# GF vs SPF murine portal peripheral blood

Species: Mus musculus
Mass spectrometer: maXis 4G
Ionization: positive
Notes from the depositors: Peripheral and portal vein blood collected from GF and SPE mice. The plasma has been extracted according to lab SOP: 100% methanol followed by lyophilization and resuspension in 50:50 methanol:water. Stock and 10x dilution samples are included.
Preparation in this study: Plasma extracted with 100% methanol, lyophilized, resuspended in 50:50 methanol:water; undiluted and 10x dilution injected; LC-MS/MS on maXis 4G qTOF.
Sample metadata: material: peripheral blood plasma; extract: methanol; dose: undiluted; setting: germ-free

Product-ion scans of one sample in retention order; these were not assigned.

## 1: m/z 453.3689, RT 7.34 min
104.108 19
112.926 20
131.032 17
133.030 18
144.109 19
157.020 19
177.091 17
210.189 100
211.183 33
227.213 98
256.902 17
285.069 19
305.152 17
320.980 21
365.939 21
435.366 22
443.351 20
453.374 46

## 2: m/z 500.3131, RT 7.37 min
86.100 32
104.109 100
125.003 15
136.975 14
141.010 18
169.981 18
184.073 72
227.055 14
228.976 14
229.999 15
321.930 15
365.071 16
416.957 19
421.147 18
462.514 17
464.196 15
469.666 26
500.311 96

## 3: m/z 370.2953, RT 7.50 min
79.054 8
85.031 48
126.074 9
129.055 22
147.057 14
158.029 8
172.969 10
181.917 8
191.033 9
203.000 9
254.071 13
255.164 12
266.111 8
268.263 93
269.263 36
281.129 8
350.278 9
370.294 100

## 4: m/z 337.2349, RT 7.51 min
104.073 20
125.062 21
131.000 13
143.051 15
174.917 16
203.018 16
207.173 14
209.975 15
214.991 17
225.031 11
261.223 14
262.973 12
265.235 14
279.122 12
311.956 19
315.189 11
335.215 18
337.235 100

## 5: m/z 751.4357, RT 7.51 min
130.060 5
131.089 4
184.076 6
336.236 5
386.926 6
421.175 5
421.264 5
437.196 100
438.196 24
447.114 5
594.108 5
604.008 5
614.167 7
616.025 6
619.910 5
625.269 4
677.156 5
705.413 5

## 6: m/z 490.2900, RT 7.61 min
104.108 37
146.983 6
186.998 7
240.128 9
285.241 10
357.668 6
430.173 7
431.216 65
431.982 6
432.221 16
433.222 7
450.037 6
450.300 9
453.206 8
462.913 5
487.292 11
487.796 11
490.290 100

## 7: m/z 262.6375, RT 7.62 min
83.051 38
83.086 59
98.987 55
126.971 43
139.008 48
140.080 47
145.065 100
175.151 50
179.985 41
191.083 62
195.963 53
206.987 55
216.994 43
219.074 50
228.975 81
246.984 64
252.131 57
261.086 52

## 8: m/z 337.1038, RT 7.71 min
79.056 9
95.049 6
105.071 6
133.064 12
135.123 7
142.013 9
219.135 9
220.947 11
236.985 6
239.046 6
255.055 8
269.073 7
291.185 6
292.115 11
300.079 7
333.082 7
335.220 13
337.102 100

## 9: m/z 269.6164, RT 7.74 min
92.058 18
95.074 20
107.085 17
111.083 22
118.922 30
131.003 22
133.102 17
136.931 100
146.998 18
154.941 34
158.932 24
167.042 17
169.051 34
192.957 23
193.163 20
234.890 18
245.097 33
246.001 19

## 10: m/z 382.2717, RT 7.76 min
79.058 3
83.087 5
89.073 3
95.087 7
136.967 3
154.960 4
232.986 4
264.270 92
265.274 11
266.285 32
267.286 12
284.262 4
284.295 100
285.297 24
286.289 3
309.006 3
364.259 10
382.269 62

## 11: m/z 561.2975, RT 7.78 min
86.098 13
104.108 100
105.111 7
146.982 6
162.949 9
184.073 10
212.048 5
278.935 3
341.178 8
359.251 4
381.238 5
477.177 5
505.233 74
506.234 13
524.308 10
531.761 6
532.266 5
561.298 100

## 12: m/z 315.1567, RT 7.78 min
106.085 5
123.118 4
126.135 5
145.107 4
149.061 12
153.001 7
155.148 4
167.143 5
209.111 4
209.972 5
212.869 5
223.067 17
269.193 5
276.115 5
293.068 8
298.143 6
313.169 5
315.155 100

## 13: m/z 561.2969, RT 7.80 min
86.099 7
104.107 100
125.001 9
145.132 7
146.981 14
149.132 6
184.075 26
192.956 11
294.114 7
308.845 7
337.204 8
359.251 8
461.211 9
481.854 6
505.234 67
506.239 13
538.418 9
561.300 69

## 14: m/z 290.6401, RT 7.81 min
86.096 28
104.108 100
112.991 35
117.070 34
125.002 40
131.088 33
145.106 43
162.948 36
172.989 31
184.074 47
192.853 35
201.086 36
202.104 34
215.023 35
234.011 34
240.098 78
251.120 28
282.141 67

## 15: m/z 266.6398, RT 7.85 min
79.055 21
86.098 35
88.103 15
104.106 61
112.992 88
125.000 36
131.002 22
136.931 40
162.948 38
166.061 19
167.046 23
180.957 16
184.075 100
192.959 28
198.969 30
228.976 26
240.095 24
258.131 16

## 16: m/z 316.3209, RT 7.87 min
85.102 6
91.059 6
106.087 10
118.920 5
120.069 5
121.103 6
127.112 5
149.056 6
184.070 10
185.159 6
198.975 5
209.031 5
223.067 6
244.982 5
269.007 6
276.143 6
276.994 5
316.323 100

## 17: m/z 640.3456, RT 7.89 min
86.063 61
95.092 21
104.106 26
188.096 39
283.021 100
337.273 89
338.276 45
361.274 26
478.301 37
479.289 24
556.298 81
557.311 24
586.324 20
604.325 47
605.326 31
622.340 55
623.346 18
640.345 42

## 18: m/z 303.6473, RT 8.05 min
86.098 38
104.108 25
125.000 42
129.070 9
162.945 29
163.011 11
166.064 7
181.017 6
184.073 42
185.077 7
198.969 7
228.978 6
240.101 100
241.101 16
258.043 6
274.111 7
284.295 34
285.300 12

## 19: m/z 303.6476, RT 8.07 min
86.099 10
95.087 11
104.108 18
109.103 15
124.999 23
136.934 12
162.949 16
184.074 35
192.952 11
228.977 14
240.099 64
241.103 22
254.285 15
255.301 11
271.138 10
284.295 100
285.305 25
286.301 10

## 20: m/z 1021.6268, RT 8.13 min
104.108 16
125.001 3
184.074 46
185.076 4
502.329 5
520.339 100
521.344 29
522.346 8

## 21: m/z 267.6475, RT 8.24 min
86.097 28
104.109 20
112.992 11
118.922 17
125.001 30
135.924 6
136.933 15
162.947 11
167.045 11
180.961 9
181.027 16
184.074 100
185.078 6
198.970 6
216.983 6
240.036 6
240.100 67
241.103 14

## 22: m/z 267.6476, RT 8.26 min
86.098 26
104.109 7
112.992 16
118.922 7
125.001 17
136.932 9
150.038 6
162.948 21
167.043 12
180.957 10
181.027 14
184.074 100
185.077 7
198.969 5
211.148 5
228.972 5
240.100 73
241.105 15

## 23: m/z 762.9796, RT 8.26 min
86.099 14
104.108 49
146.982 18
180.958 12
184.074 90
198.089 8
240.096 11
313.274 46
359.181 13
459.243 15
496.335 12
515.317 6
515.814 19
518.322 41
519.322 10
658.280 12
760.594 7
762.982 100

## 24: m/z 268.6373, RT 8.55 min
81.071 72
85.096 38
104.106 100
112.996 35
123.036 38
125.004 53
130.027 44
136.933 72
137.130 41
147.120 34
151.150 46
162.946 41
170.915 50
185.131 43
222.848 51
226.996 46
232.941 41
241.109 76

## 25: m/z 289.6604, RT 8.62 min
81.070 52
83.087 37
86.096 27
95.085 44
112.988 20
125.000 20
166.023 19
170.916 38
176.120 19
181.051 25
184.074 69
214.942 52
237.995 44
240.098 100
247.234 20
256.004 71
274.015 36
281.156 21

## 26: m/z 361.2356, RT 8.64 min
81.071 4
83.088 5
104.107 4
143.141 4
149.037 5
151.139 4
157.015 4
163.077 7
171.103 5
190.961 4
207.090 5
226.957 6
322.050 5
341.252 5
343.255 6
359.255 4
359.704 5
361.234 100

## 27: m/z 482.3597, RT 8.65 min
86.098 6
104.108 78
105.112 5
125.000 43
145.128 4
166.066 4
179.106 4
181.025 19
184.077 35
195.085 4
209.156 4
211.097 4
240.102 13
322.061 3
336.871 3
339.289 16
480.345 83
482.360 100

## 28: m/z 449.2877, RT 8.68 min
97.064 13
163.018 7
168.038 8
210.188 14
213.155 9
215.033 7
254.259 9
279.928 8
303.048 9
343.193 9
357.233 9
369.774 8
391.178 8
402.122 12
442.123 8
447.163 8
447.322 9
449.288 100

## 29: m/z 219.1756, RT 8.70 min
111.083 7
128.989 8
131.002 4
135.084 5
140.973 9
143.999 5
161.020 6
163.116 4
176.968 7
184.002 9
184.985 5
191.022 5
193.002 5
197.011 10
203.143 4
209.036 7
215.109 7
219.175 100

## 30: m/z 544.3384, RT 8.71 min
86.098 10
104.109 52
105.112 5
146.981 10
181.094 5
184.075 100
339.287 8
407.323 7
485.260 28
486.270 12
498.493 11
506.249 5
507.506 5
541.326 10
541.831 10
542.312 15
542.409 5
544.338 76

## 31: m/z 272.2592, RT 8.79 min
86.097 7
87.083 6
104.109 25
112.992 12
136.932 13
154.944 8
155.000 6
161.018 5
173.135 6
184.075 10
198.966 12
244.262 11
249.240 6
254.248 19
258.045 5
260.179 7
267.008 5
272.259 100

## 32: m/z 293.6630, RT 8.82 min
86.099 28
104.108 97
112.993 55
118.921 39
136.931 19
139.952 20
154.942 21
158.044 33
162.946 58
166.065 36
167.044 25
180.955 28
184.074 100
240.099 50
264.122 31
277.218 26
284.157 28
285.158 44

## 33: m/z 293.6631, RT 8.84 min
107.085 21
136.934 40
153.021 20
166.064 28
167.053 30
177.160 17
178.990 21
180.960 57
184.074 100
203.036 22
215.975 18
240.103 63
244.029 27
246.984 17
265.139 18
266.153 23
277.214 60
285.156 20

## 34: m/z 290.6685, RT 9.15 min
86.099 30
95.085 33
97.102 38
137.008 29
139.034 55
170.916 30
184.072 81
185.040 30
211.991 31
214.952 32
216.974 45
223.119 56
240.100 42
241.105 40
244.025 34
247.132 32
256.004 100
270.970 30

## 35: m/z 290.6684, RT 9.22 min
81.069 51
85.101 60
97.101 100
104.107 93
124.087 44
165.025 49
167.033 53
170.916 43
208.931 51
214.940 69
236.980 57
238.985 54
240.097 64
251.128 44
254.004 86
256.003 69
272.971 50
282.736 44

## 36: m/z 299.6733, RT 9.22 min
86.098 15
104.109 55
109.104 13
118.921 22
125.099 12
136.123 8
136.929 13
154.941 13
162.950 39
181.159 11
184.076 54
210.966 10
217.985 9
224.104 11
240.101 12
273.345 9
291.176 18
299.675 100

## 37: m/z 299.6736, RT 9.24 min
81.069 17
86.098 18
104.109 64
123.117 17
124.999 20
148.039 24
153.092 16
163.133 17
167.050 16
181.160 27
184.073 100
198.967 17
205.199 23
252.131 27
281.249 18
281.761 23
291.169 25
299.672 47

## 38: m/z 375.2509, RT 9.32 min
102.061 12
130.060 5
139.989 8
149.063 7
153.138 4
171.139 7
184.991 6
240.874 4
264.272 9
271.171 5
291.981 5
298.866 7
320.244 6
331.214 7
334.158 9
337.898 6
367.267 8
375.251 100

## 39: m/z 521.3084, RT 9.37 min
86.098 6
104.108 30
125.000 10
166.064 2
184.074 100
185.078 5
341.301 5
506.358 5
521.309 26

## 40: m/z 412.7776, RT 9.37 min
230.005 7
240.097 7
271.143 9
319.196 30
320.199 9
323.226 8
337.204 100
338.210 17
339.213 9
341.232 8
355.216 10
359.247 11
362.257 9
371.267 26
371.760 16
380.265 10
380.768 11
412.775 17

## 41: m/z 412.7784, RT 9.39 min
85.030 6
129.091 6
163.016 6
180.959 9
279.126 6
319.200 27
334.898 6
337.206 100
338.210 8
339.212 6
355.211 9
359.258 8
363.251 6
371.264 27
371.769 8
380.269 32
380.777 21
392.266 7

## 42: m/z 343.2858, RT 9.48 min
77.009 15
86.100 12
95.014 11
117.034 12
123.046 12
125.001 13
138.137 14
180.908 12
184.074 100
224.212 11
240.112 15
254.991 15
262.105 12
264.273 58
265.277 10
310.701 15
327.282 23
341.199 23

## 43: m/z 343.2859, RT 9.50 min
81.073 10
95.097 11
104.106 10
127.039 10
152.990 9
165.160 9
178.999 9
181.165 11
184.074 100
210.165 9
255.172 9
264.268 93
265.275 17
283.260 9
323.701 11
341.105 8
341.157 19
343.282 11

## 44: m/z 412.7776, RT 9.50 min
125.000 10
163.016 39
180.956 18
184.072 14
319.195 77
330.204 17
336.222 13
337.204 100
338.212 25
355.217 12
362.256 19
371.265 26
371.763 22
380.269 53
380.768 18
381.775 15
389.219 10
412.774 18

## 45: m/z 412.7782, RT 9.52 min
86.096 16
124.999 9
184.074 9
225.110 10
311.184 25
319.193 17
320.193 12
337.204 100
338.210 27
341.233 15
342.237 8
355.214 17
359.253 9
367.223 8
371.260 41
371.768 12
380.270 34
412.775 24

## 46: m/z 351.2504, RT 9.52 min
81.069 7
83.090 4
96.080 4
121.098 5
125.000 12
140.988 4
166.061 4
184.075 100
242.056 4
253.862 4
261.183 4
264.270 47
265.279 9
271.086 4
293.170 5
331.305 5
343.289 8
351.250 43

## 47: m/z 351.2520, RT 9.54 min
82.064 8
86.097 13
113.078 4
125.000 17
164.080 3
184.074 100
196.205 3
209.217 3
239.081 3
249.150 4
256.264 5
264.269 78
265.276 9
291.156 3
331.305 3
343.783 6
349.269 3
351.249 15

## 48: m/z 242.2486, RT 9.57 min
102.091 5
109.049 5
109.101 6
123.079 5
124.082 2
137.092 7
144.085 5
149.134 2
153.130 4
159.928 6
160.964 5
169.820 3
179.142 5
208.118 6
224.924 5
242.249 100

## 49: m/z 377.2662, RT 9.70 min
86.096 3
97.103 3
107.087 4
150.015 3
181.125 4
189.041 3
189.153 3
215.183 6
219.066 4
264.279 6
315.198 3
323.213 3
334.191 4
334.359 3
350.194 3
369.732 4
375.266 3
377.267 100

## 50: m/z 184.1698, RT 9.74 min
86.062 12
97.969 8
108.089 7
113.966 53
114.091 27
116.973 9
124.091 8
131.977 11
141.959 27
149.132 36
156.137 10
159.970 38
167.107 8
167.141 13
179.983 6
184.168 100

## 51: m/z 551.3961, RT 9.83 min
86.097 3
104.108 4
125.000 8
131.002 5
166.064 2
184.074 100
185.079 4
319.195 5
337.207 5
374.260 25
374.761 18
375.257 3
534.391 3
548.399 3

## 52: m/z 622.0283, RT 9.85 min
103.073 2
227.926 2
243.942 2
247.933 2
269.931 2
285.950 2
287.947 2
289.952 2
329.952 4
341.181 10
345.169 2
477.983 3
540.015 6
558.019 2
619.442 8
620.375 2
620.449 2
622.029 100

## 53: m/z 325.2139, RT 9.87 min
77.012 29
83.087 44
85.100 34
95.085 45
96.087 27
97.100 29
115.085 28
123.117 41
177.165 35
184.074 30
229.016 42
265.256 34
299.673 34
309.270 26
323.093 26
323.148 43
323.236 38
325.211 100

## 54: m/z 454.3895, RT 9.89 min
85.030 24
95.085 3
109.101 4
123.079 4
139.029 5
152.061 3
163.076 3
174.027 4
223.107 3
253.295 3
261.210 3
293.180 4
311.223 4
317.170 5
339.155 3
369.156 4
437.250 3
454.388 100

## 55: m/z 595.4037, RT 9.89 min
104.108 4
163.041 3
177.170 3
184.075 11
261.116 3
317.180 87
318.185 23
319.177 4
321.173 3
335.188 100
335.238 4
336.195 23
337.195 5
574.513 7
575.488 3
576.500 5
592.521 6
593.512 9

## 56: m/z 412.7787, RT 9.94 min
86.101 10
162.943 14
180.960 9
195.107 7
252.810 10
319.197 48
320.197 12
335.158 10
335.188 15
337.208 100
338.208 11
339.228 16
355.214 20
359.247 14
371.263 32
371.750 7
380.269 18
412.777 11

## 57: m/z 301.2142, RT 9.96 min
79.056 20
109.066 24
112.121 27
125.096 22
132.985 34
135.117 27
201.006 25
207.021 23
209.027 27
210.921 22
214.181 22
226.087 30
254.285 28
259.159 24
272.296 100
281.043 23
282.276 82
301.211 88

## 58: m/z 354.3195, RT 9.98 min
85.102 9
86.100 9
95.018 8
99.063 10
101.043 13
109.104 9
117.074 9
125.003 15
165.096 11
184.076 100
256.265 10
264.270 53
265.273 14
331.301 49
332.309 17
335.301 9
336.298 17
350.323 9

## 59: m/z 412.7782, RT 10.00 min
81.070 8
151.051 8
162.943 9
175.024 7
189.039 7
265.270 8
319.195 31
337.204 100
338.209 23
339.223 7
353.281 7
355.222 10
356.210 7
359.253 7
362.254 11
371.268 9
371.762 19
412.774 28

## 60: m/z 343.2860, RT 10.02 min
84.961 13
88.078 24
109.098 14
124.999 44
163.152 16
165.088 14
184.075 100
185.078 13
256.264 14
264.275 41
265.272 30
279.729 12
305.680 14
314.034 12
321.675 18
322.680 14
333.199 14
341.162 22

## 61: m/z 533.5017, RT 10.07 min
115.101 3
133.084 4
184.075 4
223.148 3
256.261 7
278.245 100
279.250 27
280.272 4
282.276 3
313.964 3
337.208 3
355.210 3
371.765 3
380.771 3
467.207 3
489.717 3
515.926 3
531.332 4

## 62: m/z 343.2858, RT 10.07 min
136.992 19
138.141 12
147.079 12
153.162 10
163.950 10
165.056 12
173.094 10
184.078 100
184.864 11
206.927 10
230.041 10
237.994 10
255.114 18
256.257 10
264.268 44
265.270 15
341.061 15
341.157 15

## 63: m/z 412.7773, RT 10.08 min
86.099 8
101.949 4
125.000 13
163.016 13
184.075 8
240.038 5
271.150 6
311.296 6
319.196 34
320.198 15
337.205 100
338.203 7
342.244 6
355.213 12
371.267 16
371.767 13
372.073 4
380.266 9

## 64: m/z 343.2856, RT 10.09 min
105.070 9
182.095 9
183.062 11
184.076 100
185.079 11
221.133 10
251.125 16
264.273 56
265.160 14
265.270 24
275.749 10
283.213 17
299.081 9
305.179 12
318.874 15
324.073 12
325.259 9
343.288 17

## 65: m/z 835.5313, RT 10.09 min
81.071 7
95.086 3
104.107 3
125.001 7
184.075 100
185.076 6
203.178 2
263.245 3
575.505 46
576.507 16
647.498 5
649.510 3
669.420 3
740.956 2
831.535 4
832.047 3
832.578 6
833.551 3

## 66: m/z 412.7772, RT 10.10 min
86.097 22
125.002 9
266.110 7
293.180 13
311.291 10
319.197 43
319.233 7
337.205 100
338.203 46
339.212 7
341.231 10
363.189 7
371.272 18
371.766 17
380.273 11
380.770 11
389.273 11
410.286 10

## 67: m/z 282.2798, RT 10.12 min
81.074 12
83.052 11
109.102 17
123.080 10
142.118 12
149.136 11
153.167 11
156.143 11
184.170 12
198.191 11
214.102 14
241.123 25
242.134 13
247.244 24
248.245 23
265.251 15
266.253 15
282.279 100

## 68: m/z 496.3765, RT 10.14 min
75.046 25
104.109 31
155.010 19
184.074 36
264.270 10
322.347 56
323.348 10
340.361 28
355.360 11
371.764 9
453.335 89
454.340 18
455.338 9
476.350 12
478.365 36
479.370 9
494.359 72
496.373 100

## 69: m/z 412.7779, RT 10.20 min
82.028 26
82.946 21
86.100 33
162.947 16
163.015 31
181.088 16
319.194 54
320.191 27
329.203 20
337.206 100
338.209 56
342.178 17
353.268 17
355.215 23
371.431 17
376.321 21
380.265 23
412.773 16

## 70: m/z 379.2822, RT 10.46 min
93.032 7
93.070 7
99.046 5
123.042 10
140.993 9
143.085 5
153.027 5
163.014 5
175.111 7
188.034 7
204.103 9
221.123 6
251.119 5
284.296 5
303.168 5
337.173 7
377.278 8
379.280 100

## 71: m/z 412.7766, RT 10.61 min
82.949 16
86.097 20
95.088 11
97.106 12
112.120 11
119.014 12
155.114 11
163.022 23
303.126 11
319.197 45
337.201 100
341.183 19
341.245 17
342.187 14
355.219 26
359.187 12
365.215 12
411.199 13

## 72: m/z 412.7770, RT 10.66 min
86.096 32
125.003 21
151.015 8
163.015 10
211.111 8
319.197 36
337.205 100
337.253 11
338.204 13
339.213 8
341.177 28
341.238 15
356.210 8
359.255 9
380.263 10
384.259 8
411.225 11
412.780 24

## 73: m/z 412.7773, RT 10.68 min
82.029 24
86.095 16
111.085 11
153.094 12
245.232 14
267.113 12
271.129 14
282.162 13
292.177 12
319.194 40
337.207 100
337.350 15
338.209 11
339.206 13
341.232 12
342.182 18
355.218 14
359.240 14

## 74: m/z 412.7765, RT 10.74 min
86.096 28
91.054 18
104.073 17
125.001 25
163.018 57
181.024 40
184.077 31
206.988 17
209.117 20
289.176 16
319.193 100
320.192 26
337.208 73
338.211 49
339.214 18
341.238 18
355.211 20
372.273 18
